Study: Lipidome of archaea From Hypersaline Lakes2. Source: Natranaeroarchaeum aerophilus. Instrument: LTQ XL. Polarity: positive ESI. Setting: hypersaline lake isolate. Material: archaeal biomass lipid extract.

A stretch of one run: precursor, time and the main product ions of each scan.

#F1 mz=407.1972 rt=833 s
Top (above 50% of base peak) | 360.200
High (15-50%) | 361.215
Low (below 4%) | 362.178

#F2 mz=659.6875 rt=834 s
Top (above 50% of base peak) | 277.072, 406.136
High (15-50%) | 640.096
Mid (4-15%) | 641.160
Low (below 4%) | 657.252

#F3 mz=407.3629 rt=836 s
Top (above 50% of base peak) | 360.223
High (15-50%) | 361.210
Low (below 4%) | 362.120

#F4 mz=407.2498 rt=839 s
Top (above 50% of base peak) | 360.210
High (15-50%) | 361.144

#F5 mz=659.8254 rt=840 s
Top (above 50% of base peak) | 277.017, 406.136
Mid (4-15%) | 640.076, 641.131

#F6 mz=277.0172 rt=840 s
Top (above 50% of base peak) | 217.007
High (15-50%) | 199.194
Mid (4-15%) | 233.095, 258.880
Low (below 4%) | 164.800

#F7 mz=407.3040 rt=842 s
Top (above 50% of base peak) | 360.144
High (15-50%) | 361.222

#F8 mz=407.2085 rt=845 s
Top (above 50% of base peak) | 360.184
High (15-50%) | 361.222
Low (below 4%) | 362.183

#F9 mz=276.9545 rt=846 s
Top (above 50% of base peak) | 217.024
Mid (4-15%) | 81.053, 124.123, 149.056, 214.859, 235.011, 258.940

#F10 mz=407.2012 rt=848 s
Top (above 50% of base peak) | 360.161
High (15-50%) | 361.170
Low (below 4%) | 362.215

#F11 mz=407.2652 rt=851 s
Top (above 50% of base peak) | 360.100
High (15-50%) | 361.184
Mid (4-15%) | 362.222

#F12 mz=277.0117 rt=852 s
Top (above 50% of base peak) | 217.023
Mid (4-15%) | 149.126, 198.981, 242.026, 258.960
Low (below 4%) | 122.988, 135.054, 151.005

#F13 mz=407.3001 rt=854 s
Top (above 50% of base peak) | 360.162
High (15-50%) | 361.229
Low (below 4%) | 362.166

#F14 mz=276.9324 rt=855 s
Top (above 50% of base peak) | 217.018
High (15-50%) | 258.926
Mid (4-15%) | 235.134
Low (below 4%) | 149.932

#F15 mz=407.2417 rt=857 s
Top (above 50% of base peak) | 360.212
High (15-50%) | 361.194
Low (below 4%) | 362.148

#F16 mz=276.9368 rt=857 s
Top (above 50% of base peak) | 217.109
Mid (4-15%) | 163.164, 199.162, 258.997

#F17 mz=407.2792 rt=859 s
Top (above 50% of base peak) | 360.186
High (15-50%) | 361.208
Low (below 4%) | 362.312

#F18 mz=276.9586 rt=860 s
Top (above 50% of base peak) | 216.995
High (15-50%) | 259.152
Mid (4-15%) | 120.912, 150.046, 198.932

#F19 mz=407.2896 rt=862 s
Top (above 50% of base peak) | 360.212
High (15-50%) | 361.224

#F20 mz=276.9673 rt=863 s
Top (above 50% of base peak) | 217.023
Mid (4-15%) | 108.934, 163.164, 176.836, 259.172, 275.172

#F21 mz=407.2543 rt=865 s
Top (above 50% of base peak) | 360.140
High (15-50%) | 361.149
Low (below 4%) | 362.325

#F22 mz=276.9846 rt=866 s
Top (above 50% of base peak) | 216.994
Mid (4-15%) | 199.061, 219.921, 259.215
Low (below 4%) | 194.194, 242.057

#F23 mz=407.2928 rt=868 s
Top (above 50% of base peak) | 360.099
High (15-50%) | 361.113
Mid (4-15%) | 362.239

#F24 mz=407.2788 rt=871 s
Top (above 50% of base peak) | 360.185
High (15-50%) | 361.108
Mid (4-15%) | 362.179

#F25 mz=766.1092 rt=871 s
Top (above 50% of base peak) | 338.197, 381.930, 383.977, 406.161
High (15-50%) | 336.274, 383.076, 746.336, 747.342, 764.393
Mid (4-15%) | 368.264, 380.062, 385.048, 407.271, 408.196, 409.245, 663.314, 748.281, 749.269

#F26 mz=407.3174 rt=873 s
Top (above 50% of base peak) | 360.143
High (15-50%) | 361.153
Low (below 4%) | 362.194

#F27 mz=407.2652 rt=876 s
Top (above 50% of base peak) | 360.125
High (15-50%) | 361.068
Low (below 4%) | 362.240

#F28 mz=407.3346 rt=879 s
Top (above 50% of base peak) | 360.164
High (15-50%) | 361.157
Low (below 4%) | 362.133

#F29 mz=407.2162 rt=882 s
Top (above 50% of base peak) | 360.121
High (15-50%) | 361.173
Low (below 4%) | 362.183

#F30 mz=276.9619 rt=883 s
Top (above 50% of base peak) | 216.996
High (15-50%) | 199.102
Mid (4-15%) | 179.207, 205.247

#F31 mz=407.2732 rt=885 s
Top (above 50% of base peak) | 360.172
High (15-50%) | 361.178
Low (below 4%) | 362.156

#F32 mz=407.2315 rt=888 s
Top (above 50% of base peak) | 360.189
High (15-50%) | 361.234

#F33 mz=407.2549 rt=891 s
Top (above 50% of base peak) | 360.167
High (15-50%) | 361.205
Low (below 4%) | 362.236

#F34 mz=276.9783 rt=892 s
Top (above 50% of base peak) | 216.991
Mid (4-15%) | 198.962, 258.969

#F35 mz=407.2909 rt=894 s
Top (above 50% of base peak) | 360.099
High (15-50%) | 361.150
Low (below 4%) | 362.196

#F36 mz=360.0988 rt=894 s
Top (above 50% of base peak) | 286.083
High (15-50%) | 343.073

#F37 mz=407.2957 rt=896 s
Top (above 50% of base peak) | 360.087
High (15-50%) | 361.130
Mid (4-15%) | 362.295

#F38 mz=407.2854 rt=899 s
Top (above 50% of base peak) | 360.099
High (15-50%) | 361.150
Low (below 4%) | 362.253

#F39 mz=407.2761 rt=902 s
Top (above 50% of base peak) | 360.163
High (15-50%) | 361.205

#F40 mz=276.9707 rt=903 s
Top (above 50% of base peak) | 216.916
High (15-50%) | 198.999
Mid (4-15%) | 121.032, 148.927, 258.924
Low (below 4%) | 123.080, 205.102

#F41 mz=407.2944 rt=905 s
Top (above 50% of base peak) | 360.192
High (15-50%) | 361.198

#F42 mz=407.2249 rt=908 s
Top (above 50% of base peak) | 360.145
High (15-50%) | 361.201
Low (below 4%) | 362.150

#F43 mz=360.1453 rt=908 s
Top (above 50% of base peak) | 360.369
Mid (4-15%) | 359.561

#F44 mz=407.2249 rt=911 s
Top (above 50% of base peak) | 360.224
High (15-50%) | 361.149
Low (below 4%) | 362.221

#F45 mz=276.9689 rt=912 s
Top (above 50% of base peak) | 216.982
High (15-50%) | 258.993
Mid (4-15%) | 163.113, 275.197

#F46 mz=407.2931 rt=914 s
Top (above 50% of base peak) | 360.212
High (15-50%) | 361.144
Low (below 4%) | 362.189

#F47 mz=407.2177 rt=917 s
Top (above 50% of base peak) | 360.209
High (15-50%) | 361.207
Low (below 4%) | 362.183

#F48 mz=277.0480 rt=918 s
Top (above 50% of base peak) | 216.998
High (15-50%) | 259.015
Mid (4-15%) | 192.374, 193.278
Low (below 4%) | 81.479

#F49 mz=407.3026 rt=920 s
Top (above 50% of base peak) | 360.116
High (15-50%) | 361.175

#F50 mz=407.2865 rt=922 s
Top (above 50% of base peak) | 360.133
High (15-50%) | 361.188
Low (below 4%) | 362.182

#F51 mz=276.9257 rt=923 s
Top (above 50% of base peak) | 216.906
Mid (4-15%) | 193.076, 199.093, 204.870, 219.022

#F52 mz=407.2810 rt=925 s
Top (above 50% of base peak) | 360.080
High (15-50%) | 361.165

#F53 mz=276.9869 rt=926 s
Top (above 50% of base peak) | 217.004
Mid (4-15%) | 198.921, 215.274, 259.149

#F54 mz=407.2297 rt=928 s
Top (above 50% of base peak) | 360.112
High (15-50%) | 361.201
Mid (4-15%) | 362.232

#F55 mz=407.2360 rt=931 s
Top (above 50% of base peak) | 360.154
High (15-50%) | 361.167
Mid (4-15%) | 362.165

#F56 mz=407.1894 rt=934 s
Top (above 50% of base peak) | 360.155
High (15-50%) | 361.143
Low (below 4%) | 362.211

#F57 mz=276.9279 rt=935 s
Top (above 50% of base peak) | 216.944
High (15-50%) | 259.123
Mid (4-15%) | 163.067, 177.146, 234.966
Low (below 4%) | 151.136

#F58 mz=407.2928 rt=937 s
Top (above 50% of base peak) | 360.169
High (15-50%) | 361.145
Low (below 4%) | 362.249

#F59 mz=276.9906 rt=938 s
Top (above 50% of base peak) | 216.991
Mid (4-15%) | 134.047, 198.819, 219.068, 259.078

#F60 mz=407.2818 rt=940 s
Top (above 50% of base peak) | 360.113
High (15-50%) | 361.122
Low (below 4%) | 362.213

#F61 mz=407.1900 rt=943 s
Top (above 50% of base peak) | 360.116
High (15-50%) | 361.188
Low (below 4%) | 362.201

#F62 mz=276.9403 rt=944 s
Top (above 50% of base peak) | 216.993
High (15-50%) | 219.112, 259.065
Mid (4-15%) | 149.098, 199.136, 275.015
Low (below 4%) | 216.174

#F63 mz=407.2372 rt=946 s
Top (above 50% of base peak) | 360.108
High (15-50%) | 361.205
Low (below 4%) | 362.201

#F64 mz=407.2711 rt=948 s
Top (above 50% of base peak) | 360.102
High (15-50%) | 361.158
Mid (4-15%) | 362.249

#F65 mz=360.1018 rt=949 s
Top (above 50% of base peak) | 345.209

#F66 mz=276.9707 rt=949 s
Top (above 50% of base peak) | 216.992
Mid (4-15%) | 199.037

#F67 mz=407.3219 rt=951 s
Top (above 50% of base peak) | 360.121
High (15-50%) | 361.212
Mid (4-15%) | 362.175

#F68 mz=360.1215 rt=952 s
Top (above 50% of base peak) | 303.983
High (15-50%) | 261.081
Mid (4-15%) | 332.977

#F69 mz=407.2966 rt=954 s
Top (above 50% of base peak) | 360.121
High (15-50%) | 361.147
Low (below 4%) | 362.248

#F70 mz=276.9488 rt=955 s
Top (above 50% of base peak) | 217.008
Mid (4-15%) | 156.202, 191.154, 199.075
Low (below 4%) | 259.320

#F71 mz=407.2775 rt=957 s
Top (above 50% of base peak) | 360.124
High (15-50%) | 361.107
Low (below 4%) | 362.165

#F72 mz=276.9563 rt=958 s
Top (above 50% of base peak) | 216.972
High (15-50%) | 198.991, 259.134
Mid (4-15%) | 215.032, 275.033
Low (below 4%) | 177.153

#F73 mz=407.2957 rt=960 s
Top (above 50% of base peak) | 360.163
High (15-50%) | 361.137
Low (below 4%) | 362.174

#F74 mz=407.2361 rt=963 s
Top (above 50% of base peak) | 360.130
High (15-50%) | 361.200
Low (below 4%) | 362.263
